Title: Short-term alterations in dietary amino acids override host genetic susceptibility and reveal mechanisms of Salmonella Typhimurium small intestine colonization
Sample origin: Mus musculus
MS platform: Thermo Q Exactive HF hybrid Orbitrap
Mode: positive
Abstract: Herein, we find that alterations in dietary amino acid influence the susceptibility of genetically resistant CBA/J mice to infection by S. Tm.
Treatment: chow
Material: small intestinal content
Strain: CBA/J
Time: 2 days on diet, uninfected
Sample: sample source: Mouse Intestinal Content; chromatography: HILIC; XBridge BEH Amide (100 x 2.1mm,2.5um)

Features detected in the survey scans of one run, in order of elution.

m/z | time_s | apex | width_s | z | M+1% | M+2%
561.252 | 454 | 4.5e5 | 5 | - | - | -
401.287 | 454 | 4.3e5 | 4 | 1 | 20 | -
252.171 | 454 | 1.1e6 | 5 | 1 | 15 | -
347.192 | 454 | 6.9e5 | 6 | 1 | 18 | -
345.177 | 454 | 4.4e5 | 6 | 1 | 18 | -
330.140 | 454 | 4.2e5 | 7 | - | - | -
272.135 | 455 | 9.1e5 | 5 | - | - | -
204.098 | 455 | 5.8e5 | 5 | - | - | -
311.124 | 455 | 1.1e6 | 5 | 1 | 14 | -
478.197 | 455 | 5.1e5 | 5 | - | - | -
341.182 | 455 | 2.1e6 | 8 | 1 | 17 | -
305.084 | 455 | 1.6e6 | 4 | 1 | 12 | -
887.538 | 455 | 4.4e5 | 4 | - | - | -
293.113 | 456 | 1.4e6 | 5 | 1 | 17 | -
357.177 | 456 | 1.1e6 | 5 | - | - | -
300.129 | 456 | 8.9e5 | 4 | - | - | -
254.114 | 456 | 8.2e5 | 6 | - | - | -
659.361 | 456 | 6.3e5 | 5 | 1 | 31 | -
572.220 | 456 | 5.8e5 | 5 | 1 | 26 | -
437.251 | 457 | 4.8e5 | 8 | 1 | 22 | -
383.204 | 457 | 1.6e6 | 7 | - | - | -
388.219 | 457 | 1.4e6 | 5 | 1 | 21 | -
500.270 | 457 | 7.1e5 | 8 | - | - | -
659.863 | 457 | 4.5e5 | 5 | 2 | 43 | -
233.113 | 457 | 1.8e6 | 5 | 1 | 11 | -
408.197 | 457 | 6.1e5 | 5 | 2 | 44 | -
211.119 | 457 | 5.6e5 | 6 | 1 | 11 | -
371.204 | 457 | 4.6e5 | 5 | 1 | 18 | -
262.140 | 457 | 4.6e5 | 5 | 1 | 15 | -
609.330 | 457 | 4.4e5 | 5 | 1 | 30 | -
524.801 | 458 | 9.6e5 | 6 | 2 | 53 | -
269.161 | 458 | 2.2e6 | 5 | 1 | 14 | -
274.140 | 458 | 6.3e5 | 7 | 1 | 15 | -
662.335 | 458 | 6.0e5 | 5 | 1 | 29 | -
499.266 | 458 | 2.8e6 | 8 | - | - | -
181.134 | 458 | 2.3e6 | 6 | 1 | 12 | -
365.139 | 458 | 1.4e6 | 6 | 1 | 17 | 5
816.390 | 458 | 6.7e5 | 6 | 1 | 26 | -
641.333 | 458 | 5.2e5 | 5 | - | - | -
360.188 | 459 | 8.5e5 | 6 | 1 | 16 | -
815.386 | 459 | 1.4e6 | 6 | - | - | -
231.098 | 459 | 5.8e5 | 5 | - | - | -
219.128 | 459 | 4.6e5 | 4 | - | - | -
453.282 | 459 | 4.4e5 | 4 | - | - | -
437.265 | 460 | 2.0e6 | 4 | 2 | 44 | -
518.805 | 460 | 1.2e6 | 4 | 2 | 48 | -
198.043 | 460 | 6.5e5 | 4 | - | - | -
536.283 | 460 | 4.6e5 | 5 | 1 | 26 | -
361.172 | 460 | 1.2e6 | 7 | - | - | -
440.250 | 460 | 7.7e5 | 9 | - | - | -
188.092 | 460 | 6.0e5 | 5 | 1 | 10 | -
559.381 | 460 | 7.3e5 | 5 | - | - | -
795.383 | 460 | 4.4e5 | 5 | 1 | 52 | -
291.155 | 461 | 6.0e5 | 6 | - | - | -
769.409 | 461 | 5.3e5 | 6 | 1 | 41 | -
253.093 | 462 | 4.8e5 | 5 | - | - | -
334.161 | 462 | 1.2e6 | 14 | - | - | -
428.250 | 462 | 5.2e5 | 5 | 1 | 21 | -
600.335 | 462 | 4.4e5 | 5 | - | - | -
302.135 | 462 | 5.1e5 | 6 | 1 | 15 | -
265.085 | 462 | 2.7e6 | 6 | - | - | -
431.225 | 462 | 6.9e5 | 5 | 1 | 21 | -
545.256 | 462 | 4.9e5 | 6 | - | - | -
474.219 | 462 | 4.7e5 | 5 | 1 | 19 | -
215.103 | 463 | 5.6e5 | 9 | - | - | -
304.150 | 463 | 1.9e6 | 5 | - | - | -
258.110 | 463 | 1.1e6 | 5 | - | - | -
387.187 | 463 | 8.0e5 | 6 | 1 | 19 | -
373.281 | 464 | 1.4e6 | 5 | - | - | -
306.166 | 464 | 5.4e5 | 4 | - | - | -
245.113 | 464 | 1.1e6 | 10 | - | - | -
435.727 | 464 | 4.8e5 | 6 | 1 | 14 | -
229.118 | 464 | 3.4e6 | 16 | - | - | -
301.150 | 464 | 6.8e5 | 7 | - | - | -
227.103 | 465 | 2.3e6 | 18 | - | - | -
218.114 | 465 | 4.6e5 | 4 | - | - | -
459.256 | 465 | 4.2e5 | 4 | 1 | 23 | -
548.249 | 465 | 6.6e5 | 5 | 1 | 24 | -
286.151 | 465 | 2.2e6 | 5 | 1 | 14 | -
243.145 | 465 | 7.5e5 | 7 | 1 | 11 | -
244.129 | 466 | 3.5e6 | 11 | - | - | -
274.092 | 466 | 6.8e5 | 17 | - | - | -
232.129 | 466 | 5.7e5 | 4 | - | - | -
418.229 | 466 | 5.6e5 | 4 | 1 | 19 | -
450.160 | 466 | 4.6e5 | 5 | 1 | 20 | -
266.123 | 466 | 2.8e6 | 20 | - | - | -
173.092 | 466 | 2.0e6 | 7 | - | - | -
358.135 | 467 | 4.5e5 | 6 | 1 | 15 | 19
679.302 | 467 | 6.8e5 | 4 | - | - | -
657.320 | 467 | 2.7e6 | 5 | 1 | 30 | 5
362.155 | 467 | 2.1e6 | 10 | 1 | 16 | -
816.482 | 467 | 6.4e5 | 5 | 1 | 42 | 15
148.060 | 468 | 1.3e6 | 1 | - | - | -
323.127 | 468 | 8.4e5 | 8 | - | - | -
226.119 | 469 | 1.2e6 | 19 | - | - | -
736.849 | 469 | 5.6e5 | 6 | - | - | -
149.027 | 469 | 5.0e5 | 6 | - | - | -
390.198 | 469 | 4.6e5 | 6 | - | - | -
355.197 | 469 | 9.9e5 | 5 | - | - | -
737.350 | 470 | 4.4e5 | 5 | 2 | 62 | -
